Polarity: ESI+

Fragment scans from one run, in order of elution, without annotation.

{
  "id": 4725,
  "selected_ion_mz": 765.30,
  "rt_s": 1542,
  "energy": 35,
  "ms2": [[550.21, 14], [564.26, 2], [576.10, 26], [593.97, 5], [601.42, 3], [602.24, 5], [603.27, 4], [608.08, 100], [673.25, 5], [679.08, 3], [689.26, 7], [697.15, 8], [705.13, 7], [715.16, 16], [729.05, 43], [733.15, 59], [747.03, 11]]
}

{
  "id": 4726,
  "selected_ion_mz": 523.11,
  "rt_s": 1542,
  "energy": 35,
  "ms2": [[347.09, 100]]
}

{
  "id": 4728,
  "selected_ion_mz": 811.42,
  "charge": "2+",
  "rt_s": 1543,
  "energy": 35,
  "ms2": [[308.25, 2], [421.31, 2], [666.23, 20], [666.97, 4], [671.10, 2], [680.19, 55], [680.99, 17], [722.83, 14], [723.86, 2], [728.10, 6], [736.73, 100], [737.40, 34], [788.42, 27], [793.62, 12], [794.68, 3], [994.31, 3], [995.29, 4], [1065.40, 4], [1066.36, 7], [1067.44, 2], [1137.36, 3], [1164.67, 8], [1165.57, 17], [1166.63, 5], [1221.97, 4], [1222.58, 8], [1223.65, 4], [1359.66, 2]]
}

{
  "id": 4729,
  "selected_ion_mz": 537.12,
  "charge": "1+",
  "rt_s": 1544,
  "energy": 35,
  "ms2": [[347.15, 3], [361.11, 100]]
}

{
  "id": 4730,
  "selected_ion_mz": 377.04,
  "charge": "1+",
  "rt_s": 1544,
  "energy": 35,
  "ms2": [[307.95, 32], [308.96, 100]]
}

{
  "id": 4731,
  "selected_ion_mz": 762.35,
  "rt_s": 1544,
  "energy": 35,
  "ms2": [[453.23, 47], [600.25, 100], [615.17, 3], [744.16, 3]]
}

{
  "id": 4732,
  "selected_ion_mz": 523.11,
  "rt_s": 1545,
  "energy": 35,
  "ms2": [[347.14, 100]]
}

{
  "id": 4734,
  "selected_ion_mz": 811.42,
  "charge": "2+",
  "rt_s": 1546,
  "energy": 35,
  "ms2": [[308.21, 3], [421.21, 2], [666.20, 15], [667.03, 5], [671.51, 4], [680.22, 55], [680.95, 17], [722.92, 16], [727.73, 7], [728.43, 4], [736.75, 100], [737.45, 33], [780.27, 3], [788.36, 15], [789.11, 8], [793.53, 7], [794.39, 2], [994.50, 3], [995.46, 2], [1065.53, 6], [1066.41, 7], [1164.62, 13], [1165.56, 19], [1166.54, 5], [1221.62, 5], [1222.46, 8], [1223.23, 2]]
}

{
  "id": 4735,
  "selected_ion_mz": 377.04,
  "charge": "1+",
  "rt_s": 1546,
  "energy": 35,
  "ms2": [[307.99, 31], [308.98, 100]]
}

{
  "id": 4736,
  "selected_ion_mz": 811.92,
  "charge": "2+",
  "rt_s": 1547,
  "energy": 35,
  "ms2": [[666.30, 11], [667.06, 9], [671.77, 3], [679.90, 8], [680.68, 53], [681.47, 11], [722.72, 5], [723.49, 14], [728.55, 7], [736.67, 33], [737.43, 100], [738.50, 2], [788.94, 23], [794.11, 14], [995.57, 4], [996.45, 3], [1065.38, 3], [1066.45, 5], [1067.43, 6], [1068.56, 2], [1164.49, 6], [1165.49, 10], [1166.52, 15], [1167.60, 3], [1222.54, 5], [1223.63, 8]]
}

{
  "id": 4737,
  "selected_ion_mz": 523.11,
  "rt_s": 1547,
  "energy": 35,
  "ms2": [[347.12, 100]]
}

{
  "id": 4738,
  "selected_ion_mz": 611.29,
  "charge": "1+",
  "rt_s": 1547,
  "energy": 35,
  "ms2": [[195.13, 12], [196.19, 10], [197.05, 5], [236.20, 3], [237.07, 5], [349.20, 3], [365.23, 9], [366.23, 11], [367.21, 13], [368.29, 5], [369.23, 8], [370.15, 8], [397.27, 41], [398.24, 65], [399.21, 83], [435.18, 5], [436.22, 5], [437.22, 10], [438.22, 14], [448.27, 24], [449.22, 79], [450.17, 100], [562.27, 3], [578.15, 5], [579.25, 42], [593.28, 4], [594.27, 5], [602.87, 3]]
}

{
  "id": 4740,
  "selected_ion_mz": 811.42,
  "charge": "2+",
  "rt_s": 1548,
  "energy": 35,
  "ms2": [[665.66, 4], [666.57, 13], [679.90, 15], [680.53, 49], [681.34, 3], [682.98, 3], [722.72, 14], [723.47, 8], [728.12, 6], [736.79, 100], [737.44, 31], [788.41, 21], [793.58, 10], [794.45, 4], [801.87, 2], [994.43, 3], [995.43, 5], [1065.47, 5], [1066.48, 6], [1067.49, 2], [1137.65, 2], [1164.50, 7], [1165.56, 19], [1166.50, 4], [1221.75, 5], [1222.60, 8], [1223.50, 4]]
}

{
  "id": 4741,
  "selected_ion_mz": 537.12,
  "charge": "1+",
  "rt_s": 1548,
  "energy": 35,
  "ms2": [[347.08, 22], [361.12, 100]]
}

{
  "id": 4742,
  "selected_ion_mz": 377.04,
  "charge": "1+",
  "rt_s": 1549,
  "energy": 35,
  "ms2": [[307.98, 30], [308.95, 100]]
}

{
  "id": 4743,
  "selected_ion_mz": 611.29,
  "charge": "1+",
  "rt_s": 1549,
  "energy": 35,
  "ms2": [[174.22, 3], [195.16, 15], [196.15, 10], [236.15, 5], [237.29, 6], [338.21, 6], [365.22, 4], [366.24, 10], [367.27, 8], [368.20, 6], [369.33, 7], [370.23, 4], [382.33, 4], [397.22, 37], [398.25, 81], [399.23, 78], [435.20, 3], [436.15, 7], [437.10, 11], [438.19, 10], [448.17, 24], [449.28, 79], [450.21, 100], [566.48, 3], [578.18, 9], [579.27, 46], [593.19, 9], [594.36, 7]]
}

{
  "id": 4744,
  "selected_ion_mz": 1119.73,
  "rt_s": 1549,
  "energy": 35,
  "ms2": [[543.60, 24], [664.20, 16], [682.34, 14], [711.27, 10], [769.26, 22], [814.26, 100], [909.37, 19], [917.62, 13], [1004.70, 6], [1013.26, 50], [1037.41, 9], [1051.29, 43], [1076.02, 9], [1090.00, 99], [1101.42, 52], [1102.13, 23]]
}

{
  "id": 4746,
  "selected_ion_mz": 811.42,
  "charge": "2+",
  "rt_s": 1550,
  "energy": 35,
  "ms2": [[308.17, 3], [666.16, 14], [667.01, 5], [680.18, 53], [680.92, 13], [681.55, 2], [722.69, 15], [723.62, 5], [728.03, 5], [736.72, 100], [737.45, 27], [780.88, 2], [788.50, 27], [793.18, 5], [793.99, 8], [801.76, 2], [994.31, 3], [995.34, 4], [1065.43, 6], [1066.45, 6], [1164.49, 12], [1165.53, 16], [1166.63, 5], [1221.51, 4], [1222.46, 9], [1223.50, 3]]
}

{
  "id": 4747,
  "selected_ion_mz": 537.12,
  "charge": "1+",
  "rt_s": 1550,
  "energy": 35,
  "ms2": [[347.09, 26], [361.10, 100]]
}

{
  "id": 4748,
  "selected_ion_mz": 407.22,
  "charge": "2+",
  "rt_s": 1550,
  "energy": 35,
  "ms2": [[146.15, 6], [156.24, 5], [194.23, 31], [195.13, 2], [222.15, 17], [296.78, 28], [319.17, 5], [332.22, 6], [367.26, 2], [384.19, 4], [384.82, 3], [398.55, 7], [437.27, 2], [447.23, 11], [448.41, 3], [455.25, 2], [546.20, 4], [574.30, 4], [592.28, 100], [593.32, 27], [658.25, 6], [676.42, 5], [677.32, 2]]
}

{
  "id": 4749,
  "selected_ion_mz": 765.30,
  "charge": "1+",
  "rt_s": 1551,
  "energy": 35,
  "ms2": [[401.11, 5], [506.23, 2], [532.22, 3], [550.20, 22], [564.19, 3], [576.12, 47], [594.01, 8], [608.09, 72], [671.20, 3], [673.14, 7], [689.29, 8], [697.09, 9], [705.16, 10], [715.11, 18], [721.17, 2], [729.16, 12], [733.17, 100], [747.14, 12]]
}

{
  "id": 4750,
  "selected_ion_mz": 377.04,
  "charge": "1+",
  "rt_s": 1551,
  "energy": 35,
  "ms2": [[307.94, 32], [308.98, 100]]
}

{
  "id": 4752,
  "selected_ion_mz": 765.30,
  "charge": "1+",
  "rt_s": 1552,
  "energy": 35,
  "ms2": [[401.15, 4], [532.12, 3], [550.21, 22], [564.12, 3], [576.14, 45], [594.08, 7], [608.09, 63], [673.16, 6], [689.16, 9], [697.17, 7], [705.09, 12], [715.22, 19], [729.03, 12], [733.18, 100], [747.05, 11]]
}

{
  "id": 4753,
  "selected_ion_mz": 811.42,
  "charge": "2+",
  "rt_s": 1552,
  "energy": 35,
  "ms2": [[308.25, 4], [439.25, 2], [538.16, 2], [666.28, 15], [667.00, 2], [679.93, 17], [680.57, 50], [723.01, 14], [727.98, 11], [736.77, 100], [737.58, 19], [788.30, 15], [789.03, 6], [793.51, 11], [794.36, 3], [801.93, 2], [994.59, 2], [995.54, 5], [1065.40, 5], [1066.41, 9], [1067.45, 2], [1164.43, 8], [1165.48, 16], [1166.56, 5], [1182.32, 2], [1221.83, 3], [1222.54, 6], [1223.54, 3]]
}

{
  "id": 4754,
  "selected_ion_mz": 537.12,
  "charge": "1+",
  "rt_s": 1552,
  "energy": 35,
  "ms2": [[347.09, 19], [361.06, 100]]
}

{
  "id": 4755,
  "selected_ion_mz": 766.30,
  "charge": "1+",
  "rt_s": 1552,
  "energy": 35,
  "ms2": [[401.10, 5], [533.14, 2], [550.20, 11], [551.23, 18], [565.25, 3], [576.13, 23], [577.24, 39], [593.94, 4], [594.97, 7], [608.10, 31], [609.11, 55], [672.26, 3], [674.19, 8], [680.18, 3], [689.21, 4], [690.21, 7], [697.10, 3], [698.25, 9], [704.99, 3], [706.15, 13], [715.15, 7], [716.23, 20], [729.28, 5], [730.13, 12], [733.15, 32], [734.15, 100], [747.38, 6], [748.19, 10]]
}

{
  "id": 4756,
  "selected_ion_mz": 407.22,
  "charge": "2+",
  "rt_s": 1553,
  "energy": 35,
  "ms2": [[146.20, 8], [149.30, 2], [156.28, 6], [194.24, 32], [195.32, 2], [222.15, 18], [274.10, 5], [296.70, 32], [297.42, 5], [301.11, 2], [319.14, 6], [332.22, 7], [384.42, 7], [398.18, 9], [398.87, 3], [447.20, 18], [448.28, 2], [455.30, 3], [473.26, 5], [546.32, 2], [574.29, 5], [592.23, 100], [593.24, 27], [658.31, 8], [659.43, 3], [676.35, 7], [677.38, 3]]
}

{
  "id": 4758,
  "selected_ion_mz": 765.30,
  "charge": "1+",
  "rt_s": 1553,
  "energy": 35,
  "ms2": [[401.31, 4], [445.10, 3], [532.13, 3], [550.11, 22], [564.26, 2], [576.21, 42], [593.94, 6], [608.17, 62], [673.21, 4], [689.15, 9], [697.26, 8], [705.09, 11], [715.20, 16], [729.16, 10], [733.14, 100], [747.16, 12]]
}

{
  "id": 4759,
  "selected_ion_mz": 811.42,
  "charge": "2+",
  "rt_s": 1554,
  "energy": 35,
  "ms2": [[308.27, 3], [439.26, 2], [539.27, 3], [666.37, 21], [680.22, 60], [680.92, 15], [722.48, 3], [723.08, 18], [727.80, 3], [728.62, 4], [736.77, 100], [737.44, 31], [788.44, 29], [789.46, 3], [793.61, 13], [794.45, 3], [802.14, 5], [995.48, 5], [1065.36, 5], [1066.52, 5], [1067.42, 2], [1164.54, 9], [1165.51, 18], [1166.49, 4], [1221.70, 4], [1222.56, 10], [1223.53, 4]]
}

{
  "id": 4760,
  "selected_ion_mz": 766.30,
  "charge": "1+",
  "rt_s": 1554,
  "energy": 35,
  "ms2": [[401.16, 3], [402.19, 2], [550.10, 9], [551.12, 20], [576.32, 16], [577.26, 36], [593.94, 3], [595.06, 7], [608.09, 18], [609.08, 58], [674.20, 7], [680.13, 2], [689.57, 3], [690.28, 5], [697.60, 3], [698.28, 6], [705.62, 3], [706.23, 11], [715.35, 2], [716.25, 23], [729.44, 3], [730.21, 11], [733.47, 27], [734.18, 100], [746.95, 2], [748.11, 12]]
}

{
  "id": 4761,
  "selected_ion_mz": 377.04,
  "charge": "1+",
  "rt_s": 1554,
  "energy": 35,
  "ms2": [[307.97, 30], [309.00, 100]]
}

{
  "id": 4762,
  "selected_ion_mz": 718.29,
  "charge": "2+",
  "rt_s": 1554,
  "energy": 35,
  "ms2": [[313.16, 18], [403.29, 9], [467.21, 14], [498.22, 14], [513.18, 32], [533.16, 9], [541.06, 9], [542.09, 17], [564.09, 65], [570.25, 15], [571.20, 13], [579.20, 35], [586.21, 15], [629.21, 18], [630.24, 11], [635.02, 6], [637.31, 9], [652.15, 100], [700.19, 10], [801.06, 11], [819.24, 8], [849.18, 43], [933.18, 11], [951.58, 6], [995.30, 31], [1126.71, 12], [1127.46, 15], [1303.27, 47]]
}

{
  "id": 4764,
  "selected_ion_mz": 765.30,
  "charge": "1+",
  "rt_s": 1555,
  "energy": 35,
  "ms2": [[315.16, 3], [401.15, 5], [532.27, 3], [550.24, 20], [576.14, 42], [594.05, 7], [608.07, 58], [673.35, 3], [689.16, 7], [697.21, 7], [705.24, 10], [715.17, 17], [729.19, 13], [733.16, 100], [747.10, 10]]
}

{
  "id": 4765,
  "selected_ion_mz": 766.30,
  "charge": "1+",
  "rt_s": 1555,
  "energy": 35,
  "ms2": [[315.21, 2], [401.27, 3], [446.04, 2], [550.17, 11], [551.20, 21], [576.11, 19], [577.19, 38], [593.94, 4], [595.17, 5], [608.10, 32], [609.10, 51], [647.88, 2], [673.43, 4], [674.25, 7], [689.17, 4], [690.29, 8], [697.19, 2], [698.26, 7], [705.24, 4], [706.19, 10], [715.15, 5], [716.15, 16], [729.27, 5], [730.21, 15], [733.22, 32], [734.20, 100], [747.17, 3], [748.11, 13]]
}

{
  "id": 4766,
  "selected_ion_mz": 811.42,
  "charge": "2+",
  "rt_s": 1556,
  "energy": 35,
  "ms2": [[666.10, 12], [666.89, 5], [680.34, 58], [681.34, 2], [722.77, 10], [723.50, 3], [728.14, 7], [736.91, 100], [737.86, 4], [788.23, 16], [788.93, 7], [793.52, 7], [794.32, 4], [994.46, 3], [1065.56, 4], [1066.59, 4], [1067.63, 2], [1164.43, 5], [1165.52, 16], [1166.44, 5], [1221.61, 2], [1222.52, 7], [1223.59, 2]]
}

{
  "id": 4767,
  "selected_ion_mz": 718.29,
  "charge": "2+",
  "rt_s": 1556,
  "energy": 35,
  "ms2": [[313.13, 28], [372.31, 7], [379.14, 8], [401.13, 8], [458.11, 7], [467.11, 17], [498.13, 12], [513.22, 32], [524.39, 8], [533.36, 9], [542.18, 16], [553.53, 8], [564.15, 99], [571.22, 17], [579.21, 33], [586.11, 31], [629.33, 8], [630.14, 17], [645.03, 9], [652.20, 100], [696.17, 8], [704.20, 8], [801.08, 15], [849.26, 38], [933.34, 8], [995.39, 27], [1127.17, 25], [1303.22, 58]]
}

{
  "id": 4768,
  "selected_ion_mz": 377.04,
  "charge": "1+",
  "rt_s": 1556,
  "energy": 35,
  "ms2": [[308.00, 28], [308.97, 100]]
}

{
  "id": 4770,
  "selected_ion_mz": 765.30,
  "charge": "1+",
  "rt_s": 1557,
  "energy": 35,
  "ms2": [[401.13, 3], [444.92, 2], [532.25, 4], [550.25, 25], [576.16, 48], [594.14, 7], [608.08, 67], [647.18, 3], [673.18, 7], [689.19, 7], [697.12, 10], [705.18, 11], [715.19, 21], [729.16, 15], [733.14, 100], [747.07, 11]]
}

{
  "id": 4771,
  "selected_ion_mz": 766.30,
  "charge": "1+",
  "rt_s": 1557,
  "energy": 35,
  "ms2": [[401.12, 3], [402.16, 3], [445.23, 3], [507.28, 3], [550.15, 11], [551.16, 18], [576.14, 16], [577.24, 37], [594.08, 2], [595.01, 5], [608.14, 25], [609.20, 58], [648.24, 2], [673.98, 6], [680.29, 3], [689.23, 3], [690.29, 6], [698.31, 7], [705.22, 3], [706.14, 12], [715.07, 4], [716.13, 18], [729.16, 2], [730.16, 16], [733.26, 30], [734.18, 100], [747.23, 4], [748.15, 11]]
}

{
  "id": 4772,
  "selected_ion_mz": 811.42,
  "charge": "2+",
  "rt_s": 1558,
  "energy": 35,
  "ms2": [[308.18, 3], [439.18, 2], [666.26, 17], [666.96, 3], [680.38, 51], [681.41, 4], [722.96, 17], [728.01, 6], [728.81, 2], [736.83, 100], [737.56, 23], [788.40, 24], [789.34, 2], [793.79, 8], [794.40, 4], [801.76, 2], [995.35, 3], [1065.66, 5], [1066.51, 5], [1164.50, 9], [1165.56, 22], [1166.57, 5], [1222.42, 8], [1223.49, 2]]
}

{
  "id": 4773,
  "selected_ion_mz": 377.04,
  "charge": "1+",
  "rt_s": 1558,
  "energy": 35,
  "ms2": [[307.98, 30], [308.97, 100]]
}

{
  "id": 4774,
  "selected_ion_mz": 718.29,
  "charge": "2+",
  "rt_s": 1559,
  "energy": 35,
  "ms2": [[295.10, 11], [313.21, 26], [338.24, 14], [394.41, 15], [443.17, 10], [498.31, 37], [513.18, 43], [541.41, 20], [564.21, 75], [571.19, 10], [579.28, 51], [586.07, 21], [588.07, 12], [623.22, 15], [630.21, 36], [652.18, 100], [700.01, 55], [771.60, 13], [801.18, 14], [811.93, 17], [849.38, 26], [857.51, 14], [888.79, 14], [951.23, 18], [972.71, 18], [994.93, 43], [1171.18, 14], [1303.28, 71]]
}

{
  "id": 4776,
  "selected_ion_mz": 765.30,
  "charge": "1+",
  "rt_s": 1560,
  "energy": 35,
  "ms2": [[401.16, 4], [550.23, 20], [564.28, 2], [576.13, 43], [594.12, 5], [608.07, 55], [673.09, 6], [679.04, 3], [689.29, 6], [697.28, 6], [705.16, 8], [715.11, 17], [729.11, 12], [733.13, 100], [747.08, 9]]
}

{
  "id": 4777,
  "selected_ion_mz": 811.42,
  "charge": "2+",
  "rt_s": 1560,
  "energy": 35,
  "ms2": [[308.20, 4], [456.15, 3], [666.21, 15], [666.92, 4], [680.21, 53], [681.02, 15], [722.84, 14], [723.54, 7], [728.05, 5], [736.77, 100], [737.46, 36], [788.47, 27], [793.57, 8], [794.39, 4], [801.83, 3], [995.40, 4], [1065.49, 3], [1066.53, 7], [1164.58, 10], [1165.57, 16], [1166.57, 7], [1221.64, 5], [1222.58, 8], [1223.55, 2]]
}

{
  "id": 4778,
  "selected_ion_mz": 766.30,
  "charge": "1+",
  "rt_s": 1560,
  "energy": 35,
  "ms2": [[401.17, 2], [402.20, 4], [550.25, 7], [551.27, 18], [576.09, 11], [577.19, 36], [595.10, 6], [608.23, 21], [609.16, 47], [672.22, 2], [674.29, 4], [680.29, 4], [690.22, 8], [698.10, 8], [706.16, 14], [716.05, 18], [730.06, 11], [733.49, 11], [734.14, 100], [748.15, 15]]
}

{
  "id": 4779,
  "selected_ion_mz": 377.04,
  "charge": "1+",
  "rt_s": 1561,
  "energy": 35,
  "ms2": [[307.99, 34], [308.95, 100]]
}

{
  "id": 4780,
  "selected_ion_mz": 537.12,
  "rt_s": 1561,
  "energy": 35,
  "ms2": [[361.11, 100]]
}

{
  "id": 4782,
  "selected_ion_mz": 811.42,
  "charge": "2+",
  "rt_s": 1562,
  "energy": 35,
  "ms2": [[308.27, 3], [456.27, 2], [666.19, 14], [666.90, 3], [671.68, 3], [680.24, 56], [680.96, 15], [722.72, 12], [723.46, 4], [727.88, 5], [728.69, 4], [736.31, 17], [736.96, 100], [738.03, 4], [788.31, 17], [788.92, 7], [793.47, 8], [994.39, 3], [995.40, 4], [1065.36, 5], [1066.42, 6], [1067.50, 2], [1164.50, 8], [1165.51, 16], [1166.47, 7], [1221.57, 6], [1222.52, 9], [1223.67, 3]]
}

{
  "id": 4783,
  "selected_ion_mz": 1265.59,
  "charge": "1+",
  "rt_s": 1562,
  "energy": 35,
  "ms2": [[572.21, 10], [594.58, 22], [648.33, 7], [754.47, 35], [876.04, 38], [971.13, 100], [1015.65, 26], [1249.63, 33]]
}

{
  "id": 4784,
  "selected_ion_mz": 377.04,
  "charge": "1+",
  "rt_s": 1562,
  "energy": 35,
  "ms2": [[307.92, 30], [309.00, 100]]
}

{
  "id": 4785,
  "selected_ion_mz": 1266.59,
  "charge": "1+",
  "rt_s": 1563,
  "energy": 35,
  "ms2": [[705.52, 39], [1139.63, 100], [1244.82, 62], [1248.27, 31]]
}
